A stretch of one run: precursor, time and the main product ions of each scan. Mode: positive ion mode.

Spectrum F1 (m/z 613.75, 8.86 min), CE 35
(482.523, 3359)
(496.008, 8247)
(506.143, 2224)
(572.181, 10000)
(577.427, 3088)
(609.881, 4338)

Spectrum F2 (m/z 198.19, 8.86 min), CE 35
(78.921, 1720)
(83.038, 5737)
(95.037, 5742)
(96.965, 6792)
(100.115, 3289)
(106.989, 4197)
(111.010, 4260)
(121.005, 3591)
(138.084, 3127)
(139.118, 1973)
(155.056, 2053)
(162.105, 1366)
(180.092, 5791)
(181.029, 10000)

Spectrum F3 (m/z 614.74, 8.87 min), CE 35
(528.335, 1953)
(571.162, 8125)
(585.893, 10000)
(598.594, 1420)
(599.387, 5845)

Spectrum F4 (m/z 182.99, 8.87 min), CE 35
(141.857, 10000)
(144.717, 123)
(159.826, 391)

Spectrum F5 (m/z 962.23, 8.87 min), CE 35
(318.747, 1506)
(915.694, 10000)
(922.792, 4392)

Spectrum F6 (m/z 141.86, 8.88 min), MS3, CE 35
(97.870, 10000)
(113.932, 446)

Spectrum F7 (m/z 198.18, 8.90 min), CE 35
(79.037, 1527)
(82.941, 2637)
(86.003, 1885)
(93.026, 1306)
(96.990, 8726)
(100.060, 1040)
(107.051, 3582)
(111.042, 1409)
(121.103, 6689)
(132.167, 1327)
(139.075, 1544)
(156.093, 1648)
(156.841, 10000)
(163.194, 1125)

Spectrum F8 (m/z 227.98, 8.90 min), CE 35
(134.915, 279)
(152.945, 179)
(173.910, 374)
(185.887, 259)
(186.989, 10000)
(204.876, 357)
(209.213, 247)

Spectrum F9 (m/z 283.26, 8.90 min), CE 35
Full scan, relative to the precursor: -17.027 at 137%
(80.988, 1687)
(106.900, 762)
(135.138, 1991)
(143.073, 1140)
(162.894, 855)
(177.177, 839)
(195.163, 877)
(205.205, 1787)
(213.252, 1268)
(225.005, 758)
(237.012, 1787)
(247.981, 2444)
(261.239, 2805)
(265.225, 10000)

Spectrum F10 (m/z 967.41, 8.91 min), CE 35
(672.740, 10000)

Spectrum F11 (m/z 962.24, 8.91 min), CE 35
(617.619, 3335)
(774.158, 5562)
(943.464, 10000)

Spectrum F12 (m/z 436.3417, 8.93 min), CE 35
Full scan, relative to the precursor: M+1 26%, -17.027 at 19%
(149.064, 286)
(209.090, 370)
(227.044, 315)
(391.060, 10000)
(394.987, 172)
(417.955, 170)
(419.019, 101)
(429.806, 398)

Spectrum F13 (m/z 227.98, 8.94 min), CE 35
(112.075, 115)
(140.087, 138)
(163.122, 192)
(171.907, 219)
(186.895, 10000)
(191.123, 108)
(211.159, 182)

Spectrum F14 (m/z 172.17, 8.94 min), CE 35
(126.085, 1043)
(130.934, 10000)
(131.852, 823)
(154.059, 1360)

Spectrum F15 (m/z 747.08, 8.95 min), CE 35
(506.344, 10000)
(728.518, 5122)

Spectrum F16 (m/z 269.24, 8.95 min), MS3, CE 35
(132.041, 157)
(212.161, 3501)
(213.135, 10000)
(253.104, 765)

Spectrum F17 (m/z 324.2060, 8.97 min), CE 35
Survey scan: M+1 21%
(213.246, 208)
(268.047, 1237)
(269.162, 10000)
(283.933, 291)

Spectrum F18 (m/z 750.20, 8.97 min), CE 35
(713.698, 10000)

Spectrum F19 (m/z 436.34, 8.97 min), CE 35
(183.030, 112)
(373.732, 293)
(391.101, 10000)
(397.398, 395)
(405.025, 301)
(419.026, 489)

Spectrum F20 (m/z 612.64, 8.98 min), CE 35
(315.192, 6567)
(482.117, 6567)
(573.672, 10000)

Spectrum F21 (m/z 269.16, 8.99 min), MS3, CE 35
(185.024, 278)
(212.001, 5601)
(213.158, 10000)
(253.238, 724)

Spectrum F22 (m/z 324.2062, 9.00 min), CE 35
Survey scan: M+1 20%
(212.127, 495)
(268.163, 10000)

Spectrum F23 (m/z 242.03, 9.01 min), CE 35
(149.002, 424)
(163.034, 244)
(172.892, 109)
(200.867, 10000)
(215.101, 148)
(224.078, 518)
(225.228, 177)

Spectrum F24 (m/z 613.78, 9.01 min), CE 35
(556.277, 10000)
(570.986, 3887)

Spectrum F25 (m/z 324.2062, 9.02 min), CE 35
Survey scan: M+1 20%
(267.116, 303)
(268.158, 2351)
(269.243, 10000)
(278.714, 109)

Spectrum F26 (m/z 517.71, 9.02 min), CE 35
(278.340, 10000)
(494.643, 9624)

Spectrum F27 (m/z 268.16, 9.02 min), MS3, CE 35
(212.083, 10000)
(252.034, 534)

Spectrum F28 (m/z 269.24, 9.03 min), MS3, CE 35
(140.126, 118)
(156.085, 131)
(184.824, 261)
(212.082, 2871)
(213.090, 10000)
(226.233, 103)
(253.261, 1190)

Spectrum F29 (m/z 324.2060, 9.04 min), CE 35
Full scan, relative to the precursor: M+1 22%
(212.018, 349)
(268.170, 10000)

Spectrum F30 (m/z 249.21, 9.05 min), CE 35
(101.007, 338)
(114.859, 3491)
(158.986, 374)
(173.037, 10000)
(175.019, 1399)
(188.772, 300)
(193.152, 140)
(202.914, 214)
(208.186, 362)
(213.164, 285)
(219.136, 192)
(220.944, 289)
(230.986, 2397)
(233.962, 205)

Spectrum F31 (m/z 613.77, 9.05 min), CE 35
(282.101, 9302)
(535.680, 9653)
(545.586, 10000)

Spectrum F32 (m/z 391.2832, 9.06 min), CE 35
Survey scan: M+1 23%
(149.069, 7363)
(149.942, 4751)
(167.046, 4224)
(167.980, 2695)
(265.291, 1938)
(278.722, 2686)
(280.120, 10000)
(284.321, 568)
(328.036, 1445)
(344.775, 2524)
(346.233, 1564)
(361.029, 743)
(375.117, 2484)
(382.918, 1669)

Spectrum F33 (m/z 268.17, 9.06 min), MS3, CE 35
(149.104, 112)
(212.135, 10000)
(252.200, 530)

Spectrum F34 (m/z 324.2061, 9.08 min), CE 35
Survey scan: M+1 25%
(212.099, 291)
(268.128, 10000)

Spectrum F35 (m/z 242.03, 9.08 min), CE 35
(109.029, 192)
(183.033, 100)
(197.254, 334)
(200.885, 10000)
(210.034, 107)
(218.768, 558)
(224.148, 573)
(229.935, 314)

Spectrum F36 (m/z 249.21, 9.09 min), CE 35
(114.940, 2949)
(116.962, 558)
(143.154, 150)
(155.001, 225)
(172.994, 10000)
(175.047, 267)
(189.063, 1422)
(230.906, 2822)

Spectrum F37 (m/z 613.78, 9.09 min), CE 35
(580.989, 6343)
(604.762, 10000)

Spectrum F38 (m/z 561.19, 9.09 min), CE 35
(283.340, 789)
(453.880, 5449)
(472.896, 669)
(485.310, 3584)
(495.214, 4490)
(502.288, 1964)
(514.879, 2313)
(521.589, 3789)
(535.285, 2017)
(543.768, 942)
(547.315, 10000)
(557.589, 1802)

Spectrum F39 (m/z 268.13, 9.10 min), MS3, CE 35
(184.097, 384)
(212.025, 10000)
(240.260, 123)
(252.225, 727)

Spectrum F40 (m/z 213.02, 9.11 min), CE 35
(87.868, 184)
(121.112, 118)
(127.061, 110)
(142.907, 424)
(149.047, 353)
(152.976, 142)
(166.810, 10000)
(170.132, 109)
(171.866, 407)
(185.186, 359)
(192.165, 581)
(195.088, 1371)

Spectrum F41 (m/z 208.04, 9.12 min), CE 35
(124.123, 621)
(132.977, 2659)
(149.083, 728)
(151.026, 5298)
(151.822, 2849)
(161.961, 2155)
(166.929, 10000)
(185.142, 7114)
(187.171, 7759)
(189.898, 2095)
(191.134, 486)

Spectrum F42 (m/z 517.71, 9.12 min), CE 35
(273.008, 3066)
(284.048, 3052)
(347.001, 1479)
(471.037, 4668)
(496.463, 10000)
(499.057, 3208)
(499.955, 3369)

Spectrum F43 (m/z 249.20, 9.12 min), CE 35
(100.974, 207)
(115.103, 115)
(117.058, 974)
(172.929, 10000)
(175.073, 910)
(188.969, 1627)
(202.980, 1057)
(221.273, 649)
(230.796, 1316)

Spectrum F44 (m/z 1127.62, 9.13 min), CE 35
(452.386, 10000)

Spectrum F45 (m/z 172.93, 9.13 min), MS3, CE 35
(114.251, 6187)
(148.045, 10000)

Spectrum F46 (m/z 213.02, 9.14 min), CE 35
(166.776, 10000)
(171.588, 2844)
(195.268, 561)
(201.458, 348)

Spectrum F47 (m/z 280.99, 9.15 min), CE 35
(235.125, 248)
(239.891, 10000)

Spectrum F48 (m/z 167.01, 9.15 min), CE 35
(121.012, 465)
(136.879, 929)
(139.016, 665)
(149.047, 2795)
(155.100, 10000)

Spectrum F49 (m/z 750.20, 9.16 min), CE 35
(359.275, 10000)
(438.871, 9736)
(460.015, 3464)

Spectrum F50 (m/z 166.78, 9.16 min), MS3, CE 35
(121.244, 541)
(125.950, 10000)

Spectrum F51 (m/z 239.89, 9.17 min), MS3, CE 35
(198.980, 10000)
(216.817, 1484)

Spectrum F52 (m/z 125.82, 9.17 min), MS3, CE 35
(84.795, 10000)

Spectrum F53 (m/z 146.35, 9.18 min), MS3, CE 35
(125.710, 10000)
(134.688, 1608)
(140.235, 6411)

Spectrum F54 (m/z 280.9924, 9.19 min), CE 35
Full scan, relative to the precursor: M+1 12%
(239.770, 10000)
(257.498, 445)

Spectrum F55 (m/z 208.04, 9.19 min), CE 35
(133.089, 238)
(133.974, 320)
(145.075, 471)
(145.944, 1305)
(148.064, 594)
(151.019, 616)
(152.070, 698)
(166.824, 10000)
(178.080, 613)
(179.938, 486)
(184.928, 472)
(190.052, 994)
(191.182, 807)
(194.126, 612)

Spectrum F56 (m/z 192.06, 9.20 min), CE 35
(93.022, 681)
(145.940, 732)
(150.816, 10000)
(154.804, 2371)
(156.000, 1179)
(163.993, 457)
(168.965, 638)
(171.108, 3088)
(174.052, 195)
(183.213, 1399)
(185.925, 289)

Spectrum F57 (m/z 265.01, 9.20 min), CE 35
(219.020, 103)
(223.873, 10000)
(241.803, 1497)

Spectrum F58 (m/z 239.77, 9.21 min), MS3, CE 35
(198.884, 10000)
(216.145, 161)
(216.853, 1302)

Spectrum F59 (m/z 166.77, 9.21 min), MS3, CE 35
(125.787, 10000)
(138.979, 1589)

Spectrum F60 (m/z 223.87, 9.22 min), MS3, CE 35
(182.990, 10000)
(200.929, 2399)

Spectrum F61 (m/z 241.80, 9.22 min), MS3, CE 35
(223.965, 10000)

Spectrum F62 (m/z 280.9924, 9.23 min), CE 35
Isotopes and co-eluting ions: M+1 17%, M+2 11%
(239.803, 10000)
(257.414, 325)

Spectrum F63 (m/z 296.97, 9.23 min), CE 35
(183.084, 111)
(251.084, 355)
(255.807, 10000)
(273.779, 125)
(279.268, 301)
(281.204, 106)

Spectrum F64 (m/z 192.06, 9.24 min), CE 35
(118.869, 259)
(132.100, 669)
(146.133, 412)
(150.860, 10000)
(170.807, 2009)
(174.131, 1704)

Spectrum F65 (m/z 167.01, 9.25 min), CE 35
(125.846, 10000)
(143.736, 168)
(146.235, 153)

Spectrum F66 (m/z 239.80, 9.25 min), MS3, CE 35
(199.006, 10000)
(216.755, 1255)

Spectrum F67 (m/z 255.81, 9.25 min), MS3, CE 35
(211.801, 101)
(214.978, 10000)
(232.745, 1322)

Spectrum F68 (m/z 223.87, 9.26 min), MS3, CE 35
(182.900, 10000)
(200.911, 2074)
(218.748, 104)

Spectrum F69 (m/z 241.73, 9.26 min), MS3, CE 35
(155.662, 5361)
(224.066, 10000)

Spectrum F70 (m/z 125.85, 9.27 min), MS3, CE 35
(84.849, 10000)

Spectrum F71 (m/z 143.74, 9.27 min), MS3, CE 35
(125.953, 10000)

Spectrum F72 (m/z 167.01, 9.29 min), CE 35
(125.814, 10000)
(143.758, 208)
(146.328, 207)

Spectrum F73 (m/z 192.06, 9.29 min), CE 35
(150.024, 1970)
(151.166, 933)
(156.113, 10000)
(164.064, 3755)
(171.213, 2893)
(172.033, 874)

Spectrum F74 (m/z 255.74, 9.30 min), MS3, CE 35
(214.931, 10000)
(232.747, 1006)

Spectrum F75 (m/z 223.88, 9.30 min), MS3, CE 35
(182.912, 10000)
(200.792, 1930)

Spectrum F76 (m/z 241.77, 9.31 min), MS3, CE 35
(224.087, 10000)

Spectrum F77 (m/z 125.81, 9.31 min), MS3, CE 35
(84.794, 10000)

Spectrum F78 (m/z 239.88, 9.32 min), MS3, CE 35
(199.169, 10000)
(216.801, 6748)
(222.195, 1405)

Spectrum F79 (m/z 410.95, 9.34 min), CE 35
(192.977, 592)
(294.685, 957)
(296.946, 10000)
(297.989, 1602)
(365.237, 744)
(367.103, 1792)
(393.317, 1065)
(399.979, 731)

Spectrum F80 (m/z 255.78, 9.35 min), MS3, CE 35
(214.983, 10000)
(232.961, 1559)

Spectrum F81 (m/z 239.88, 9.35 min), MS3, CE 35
(198.022, 3540)
(198.827, 10000)
(222.041, 5498)

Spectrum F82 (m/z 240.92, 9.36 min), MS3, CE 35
(196.841, 177)
(198.956, 1104)
(200.004, 10000)
(216.737, 490)
(217.780, 1436)

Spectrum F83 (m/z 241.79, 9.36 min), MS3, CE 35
(179.216, 117)
(182.956, 6240)
(183.985, 198)
(196.013, 3081)
(199.986, 494)
(200.872, 10000)
(213.992, 508)
(218.798, 1630)
(232.116, 114)

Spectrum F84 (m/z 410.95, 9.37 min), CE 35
(183.080, 447)
(284.198, 433)
(289.047, 678)
(295.326, 613)
(296.845, 10000)
(297.857, 817)
(314.697, 1665)
(315.932, 1741)
(337.420, 482)
(353.197, 464)
(365.110, 957)
(380.889, 569)
(382.859, 654)
(393.111, 1230)

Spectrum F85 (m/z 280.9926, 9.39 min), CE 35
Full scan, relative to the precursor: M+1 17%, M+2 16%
(241.893, 10000)
(265.169, 212)

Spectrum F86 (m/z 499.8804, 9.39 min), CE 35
(241.094, 1736)
(352.914, 2217)
(369.019, 10000)
(369.980, 2186)
(370.967, 7305)
(385.082, 5923)
(386.033, 9912)
(388.853, 8242)
(402.814, 3064)
(452.859, 7783)
(454.162, 5332)
(472.210, 4971)
(472.845, 2167)
(479.120, 4688)

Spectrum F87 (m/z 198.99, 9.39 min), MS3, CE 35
(154.945, 5781)
(170.965, 10000)

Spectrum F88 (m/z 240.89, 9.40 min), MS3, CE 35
(182.989, 184)
(197.073, 188)
(198.875, 1681)
(199.924, 10000)
(216.872, 195)
(217.845, 1080)

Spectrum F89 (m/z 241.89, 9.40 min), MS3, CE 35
(182.951, 4900)
(183.842, 138)
(195.895, 2620)
(199.969, 482)
(200.870, 10000)
(213.847, 616)
(218.796, 735)
(231.802, 124)

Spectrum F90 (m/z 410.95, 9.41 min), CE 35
(280.938, 936)
(297.001, 10000)
(298.185, 841)
(314.814, 878)
(335.903, 428)
(339.103, 757)
(356.422, 1373)
(361.662, 1218)
(365.298, 2081)
(367.045, 640)
(372.308, 1453)
(382.993, 774)
(387.347, 873)
(393.312, 1290)

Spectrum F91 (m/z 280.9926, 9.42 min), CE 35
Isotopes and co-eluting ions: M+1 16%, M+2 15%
(167.886, 1200)
(180.221, 1731)
(223.124, 984)
(234.888, 623)
(236.076, 1692)
(237.991, 646)
(240.228, 845)
(240.900, 10000)
(246.728, 1252)
(254.037, 1660)
(258.781, 998)
(263.158, 1986)
(265.004, 830)
(276.299, 1427)

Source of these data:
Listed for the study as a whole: food metagenome, blank sample
Mass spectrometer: LTQ-FT (Thermo Fisher Scientific)
This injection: food: Yogurt; organism: food metagenome
Data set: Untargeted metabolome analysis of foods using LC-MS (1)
